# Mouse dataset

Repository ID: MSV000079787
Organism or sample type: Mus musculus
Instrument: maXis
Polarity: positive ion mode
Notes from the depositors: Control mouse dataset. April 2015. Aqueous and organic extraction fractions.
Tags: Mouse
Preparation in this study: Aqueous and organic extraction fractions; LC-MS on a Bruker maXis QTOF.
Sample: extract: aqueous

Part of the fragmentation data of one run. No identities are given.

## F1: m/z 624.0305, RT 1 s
- S, above 40% of base peak: 622.0281
- M, 10-40%: 540.0045
- W, below 10%: 624.0334, 558.0176, 541.0089, 477.9898, 475.9921, 455.9861, 393.9694, 331.9534

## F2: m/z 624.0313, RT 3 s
- S, above 40% of base peak: 622.0284
- M, 10-40%: 540.0045
- W, below 10%: 624.0309, 558.0162, 477.9883, 475.9922, 455.9834, 413.9751, 393.9688, 331.9532

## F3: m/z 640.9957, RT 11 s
- S, above 40% of base peak: 602.0176
- M, 10-40%: 512.1810, 509.4641, 430.8590, 387.6959, 331.2555, 287.9667, 252.9885, 239.0056, 156.9684

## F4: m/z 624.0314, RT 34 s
- S, above 40% of base peak: 622.0281
- M, 10-40%: 540.0052
- W, below 10%: 624.0330, 558.0134, 477.9885, 475.9932, 455.9841, 413.9760, 393.9706

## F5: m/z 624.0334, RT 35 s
- S, above 40% of base peak: 622.0289
- M, 10-40%: 540.0058
- W, below 10%: 624.0303, 558.0143, 477.9888, 475.9924, 393.9714

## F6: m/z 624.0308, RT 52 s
- S, above 40% of base peak: 622.0291
- M, 10-40%: 540.0058
- W, below 10%: 624.0331, 558.0164, 477.9882, 475.9927, 415.9682, 413.9763, 393.9712

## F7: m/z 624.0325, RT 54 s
- S, above 40% of base peak: 622.0286
- M, 10-40%: 540.0050
- W, below 10%: 558.0151, 477.9890, 475.9922, 455.9857, 415.9717, 393.9689

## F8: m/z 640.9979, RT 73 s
- S, above 40% of base peak: 601.9985, 584.9031, 550.6816, 540.3114, 521.4061, 499.3403, 494.6727, 482.9421, 435.8389, 409.4759

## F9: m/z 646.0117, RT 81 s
- S, above 40% of base peak: 644.0053
- M, 10-40%: 549.8601, 497.5453, 488.0466, 445.4141
- W, below 10%: 637.6143, 430.4131, 332.9276, 325.7798, 232.9675

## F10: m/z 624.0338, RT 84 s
- S, above 40% of base peak: 622.0284
- M, 10-40%: 540.0045
- W, below 10%: 624.0314, 558.0154, 477.9874, 475.9917, 455.9865, 415.9707, 413.9746, 393.9711

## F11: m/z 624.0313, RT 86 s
- S, above 40% of base peak: 622.0283
- M, 10-40%: 540.0056
- W, below 10%: 624.0299, 558.0153, 541.0079, 477.9876, 475.9932, 455.9870, 413.9751, 393.9713

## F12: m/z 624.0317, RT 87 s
- S, above 40% of base peak: 622.0282
- M, 10-40%: 540.0062
- W, below 10%: 624.0302, 558.0139, 477.9901, 475.9913, 455.9848, 393.9701

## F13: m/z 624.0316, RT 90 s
- S, above 40% of base peak: 622.0287
- M, 10-40%: 540.0041
- W, below 10%: 624.0319, 558.0159, 477.9890, 475.9914, 455.9857, 415.9721, 413.9767, 393.9702

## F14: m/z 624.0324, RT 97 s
- S, above 40% of base peak: 622.0285
- M, 10-40%: 540.0049
- W, below 10%: 624.0305, 558.0152, 477.9881, 475.9916, 415.9705, 393.9690

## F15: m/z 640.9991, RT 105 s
- S, above 40% of base peak: 602.0226
- M, 10-40%: 638.9667, 527.2988, 476.0001, 468.8065, 399.9153, 315.1100, 255.0695, 254.9265, 177.0520

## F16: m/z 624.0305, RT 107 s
- S, above 40% of base peak: 622.0283
- M, 10-40%: 540.0050
- W, below 10%: 624.0285, 558.0168, 477.9876, 475.9933, 455.9876, 415.9714

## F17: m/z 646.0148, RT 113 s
- S, above 40% of base peak: 644.0052
- M, 10-40%: 414.9794
- W, below 10%: 559.1156, 495.3723, 459.4553, 446.3175, 387.8762, 263.9888, 191.0712, 136.0639

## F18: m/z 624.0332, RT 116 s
- S, above 40% of base peak: 622.0280
- M, 10-40%: 540.0054
- W, below 10%: 624.0348, 558.0140, 477.9879, 475.9942, 455.9864, 415.9717, 413.9765, 393.9690

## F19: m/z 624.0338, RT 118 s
- S, above 40% of base peak: 622.0284
- M, 10-40%: 540.0052
- W, below 10%: 624.0331, 558.0135, 477.9890, 475.9939, 455.9836, 393.9679

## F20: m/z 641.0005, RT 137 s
- S, above 40% of base peak: 602.0207
- M, 10-40%: 637.9767, 564.5034, 541.9833, 523.8317, 427.8162, 393.9747, 391.3376, 381.9495, 370.2282

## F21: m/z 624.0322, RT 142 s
- S, above 40% of base peak: 622.0282
- M, 10-40%: 540.0045
- W, below 10%: 624.0311, 558.0138, 477.9872, 475.9926, 455.9872, 393.9708

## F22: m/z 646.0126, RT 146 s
- S, above 40% of base peak: 644.0064
- M, 10-40%: 622.0308, 460.9284, 452.0923, 420.2791, 417.3832, 389.9212, 386.4119, 207.1428, 110.0714

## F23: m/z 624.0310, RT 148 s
- S, above 40% of base peak: 622.0283
- M, 10-40%: 540.0053
- W, below 10%: 624.0312, 558.0162, 541.0067, 477.9886, 475.9922, 455.9875, 413.9759, 393.9698

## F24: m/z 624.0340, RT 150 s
- S, above 40% of base peak: 622.0287
- M, 10-40%: 540.0052
- W, below 10%: 624.0292, 558.0161, 477.9895, 475.9938, 455.9864, 393.9703

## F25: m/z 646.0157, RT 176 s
- S, above 40% of base peak: 644.0072
- M, 10-40%: 624.2520, 489.0804, 449.1349, 447.2599, 446.3134, 444.6641, 282.1136, 275.1305, 171.0604

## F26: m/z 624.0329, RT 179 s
- S, above 40% of base peak: 622.0287
- M, 10-40%: 540.0049
- W, below 10%: 624.0325, 558.0152, 477.9880, 475.9947, 455.9843, 415.9724, 413.9764, 393.9715

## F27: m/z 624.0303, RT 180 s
- S, above 40% of base peak: 622.0284
- M, 10-40%: 540.0048
- W, below 10%: 624.0322, 558.0158, 477.9888, 475.9908, 455.9872, 393.9692

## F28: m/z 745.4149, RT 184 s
- S, above 40% of base peak: 745.4155
- M, 10-40%: 253.1741, 115.0897
- W, below 10%: 498.2931, 400.2310, 399.2372, 382.2045, 248.1199, 243.1337, 164.9189

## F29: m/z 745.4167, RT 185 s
- S, above 40% of base peak: 745.4197
- M, 10-40%: 617.3606, 399.2416, 253.1625, 248.1237
- W, below 10%: 599.3557, 498.3049, 482.2822, 382.2100, 330.1284

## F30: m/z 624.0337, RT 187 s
- S, above 40% of base peak: 622.0286
- M, 10-40%: 540.0042
- W, below 10%: 624.0289, 558.0159, 477.9882, 475.9925, 455.9857, 413.9753, 393.9722, 331.9531

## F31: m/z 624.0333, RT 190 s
- S, above 40% of base peak: 622.0284
- M, 10-40%: 540.0044
- W, below 10%: 624.0329, 558.0162, 541.0064, 477.9888, 475.9930, 413.9753, 393.9709

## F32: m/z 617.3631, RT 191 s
- S, above 40% of base peak: 617.3563, 540.0056, 477.9859
- M, 10-40%: 558.0186, 455.9848, 433.9880, 399.2246, 351.9553, 287.9556, 253.1686

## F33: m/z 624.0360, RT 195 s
- S, above 40% of base peak: 622.0292
- M, 10-40%: 540.0052
- W, below 10%: 624.0296, 558.0145, 477.9875, 475.9940, 455.9874, 415.9709, 413.9765, 393.9691

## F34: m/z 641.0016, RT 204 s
- S, above 40% of base peak: 635.3349, 623.3375, 605.8521, 602.0244, 517.9962, 445.3680, 345.1522, 272.9662, 266.9918, 171.1151

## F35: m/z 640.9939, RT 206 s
- S, above 40% of base peak: 602.0263, 534.9632, 522.8800, 462.2498, 457.7253, 446.6964, 418.8807, 324.1763, 303.8092, 129.1020

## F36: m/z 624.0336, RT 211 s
- S, above 40% of base peak: 622.0283
- M, 10-40%: 540.0056
- W, below 10%: 624.0311, 558.0166, 477.9879, 475.9943, 455.9868, 413.9759, 393.9710, 331.9520

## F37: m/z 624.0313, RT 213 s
- S, above 40% of base peak: 622.0284
- M, 10-40%: 540.0042
- W, below 10%: 624.0311, 558.0140, 477.9887, 475.9929, 455.9850, 413.9753, 393.9704

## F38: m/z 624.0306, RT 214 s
- S, above 40% of base peak: 622.0290
- M, 10-40%: 540.0042
- W, below 10%: 624.0333, 558.0187, 477.9875, 475.9936, 455.9857, 415.9705, 413.9775, 393.9682

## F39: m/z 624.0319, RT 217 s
- S, above 40% of base peak: 622.0286
- M, 10-40%: 540.0042
- W, below 10%: 624.0307, 558.0140, 541.0069, 477.9879, 475.9914, 455.9879, 413.9748, 393.9698

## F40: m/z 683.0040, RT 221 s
- S, above 40% of base peak: 622.0334, 129.1012
- M, 10-40%: 673.7224, 644.2906, 587.7228, 439.1738, 397.4518, 349.6929, 240.1346, 213.0879

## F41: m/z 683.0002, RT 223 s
- S, above 40% of base peak: 622.0286
- M, 10-40%: 644.0214, 623.0361, 518.5566, 469.4621, 328.9019, 240.1416, 175.0795, 129.1006, 110.0723

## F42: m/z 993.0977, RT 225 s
- S, above 40% of base peak: 226.1167, 129.1019
- M, 10-40%: 989.9175, 826.1638, 415.1607, 344.1284, 244.1274, 240.1341, 230.1222, 213.0856

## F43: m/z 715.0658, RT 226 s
- S, above 40% of base peak: 240.1318, 216.1322, 129.1008
- M, 10-40%: 545.2304, 226.1172, 213.0900, 205.0980, 198.1256, 185.0896, 102.0504

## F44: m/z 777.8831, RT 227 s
- S, above 40% of base peak: 387.1489, 316.1119, 288.1176, 227.0652
- M, 10-40%: 317.1195, 245.0741, 244.0934, 143.1171, 133.0607, 129.1044

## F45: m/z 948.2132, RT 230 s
- S, above 40% of base peak: 387.1489, 316.1120, 227.0655
- M, 10-40%: 317.1142, 301.1493, 288.1176, 286.1063, 258.1094, 245.0771, 129.1015

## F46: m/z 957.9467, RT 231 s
- S, above 40% of base peak: 387.1493, 316.1113, 227.0646
- M, 10-40%: 953.6807, 622.0207, 486.2137, 301.1475, 288.1175, 212.1039, 133.0628

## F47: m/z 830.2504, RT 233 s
- S, above 40% of base peak: 129.1013
- M, 10-40%: 515.2751, 313.1509, 244.1311, 240.1334, 226.1189, 213.0876, 187.0713, 183.1472, 130.1055

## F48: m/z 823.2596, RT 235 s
- S, above 40% of base peak: 129.1013
- M, 10-40%: 569.2544, 244.1282, 240.1285, 230.1498, 226.1153, 213.0857, 187.0674, 185.0905, 120.0808

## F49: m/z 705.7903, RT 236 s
- S, above 40% of base peak: 129.1016
- M, 10-40%: 592.6382, 570.2500, 569.2516, 240.1351, 226.1166, 213.0842, 207.1110, 120.0797, 104.0527

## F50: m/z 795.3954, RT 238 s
- S, above 40% of base peak: 344.1600, 212.1008, 136.0705, 129.1015, 110.0715
- M, 10-40%: 622.0339, 563.2572, 500.7828, 327.1351, 169.0569

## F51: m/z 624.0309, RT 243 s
- S, above 40% of base peak: 622.0288
- M, 10-40%: 540.0063
- W, below 10%: 624.0314, 558.0162, 477.9882, 475.9930, 455.9869, 413.9769, 393.9702, 331.9540

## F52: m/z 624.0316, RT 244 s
- S, above 40% of base peak: 622.0286
- M, 10-40%: 540.0054
- W, below 10%: 624.0312, 558.0169, 541.0060, 477.9875, 475.9936, 455.9876, 415.9711, 393.9705

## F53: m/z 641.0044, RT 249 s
- S, above 40% of base peak: 609.2846, 602.0333, 594.2934, 561.9671, 559.5211, 559.2811, 406.7024, 390.9873, 156.0785, 147.0686

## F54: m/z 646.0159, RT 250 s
- S, above 40% of base peak: 644.0040
- M, 10-40%: 583.8022, 564.2106, 460.1942, 355.4029, 285.1371, 226.1172, 169.1316, 136.0727, 129.0997

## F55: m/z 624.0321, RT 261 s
- S, above 40% of base peak: 622.0287
- M, 10-40%: 540.0049
- W, below 10%: 624.0330, 558.0155, 541.0071, 477.9884, 475.9930, 413.9761, 393.9695, 331.9544

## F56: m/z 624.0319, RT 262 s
- S, above 40% of base peak: 622.0291
- M, 10-40%: 540.0041
- W, below 10%: 624.0343, 558.0148, 541.0078, 477.9894, 475.9916, 455.9856, 415.9710, 393.9698

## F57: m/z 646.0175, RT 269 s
- S, above 40% of base peak: 644.0108
- M, 10-40%: 605.3335, 587.2061, 562.5711, 402.1996, 340.1930, 240.1149, 136.0776, 129.1017, 110.0702

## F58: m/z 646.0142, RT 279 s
- S, above 40% of base peak: 644.0097
- M, 10-40%: 544.5156, 493.7084, 374.2366, 315.1242, 252.1220, 199.1073, 195.1506, 129.1025, 110.0715

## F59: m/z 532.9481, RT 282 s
- S, above 40% of base peak: 188.0712
- M, 10-40%: 451.2127, 350.2125, 240.1302, 237.1292, 220.1096, 209.1414, 189.0789, 146.0613, 110.0712

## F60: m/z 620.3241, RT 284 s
- S, above 40% of base peak: 558.0162, 540.0062, 477.9894
- M, 10-40%: 541.0085, 475.9900, 455.9872, 415.9699, 413.9792, 393.9721, 331.9532
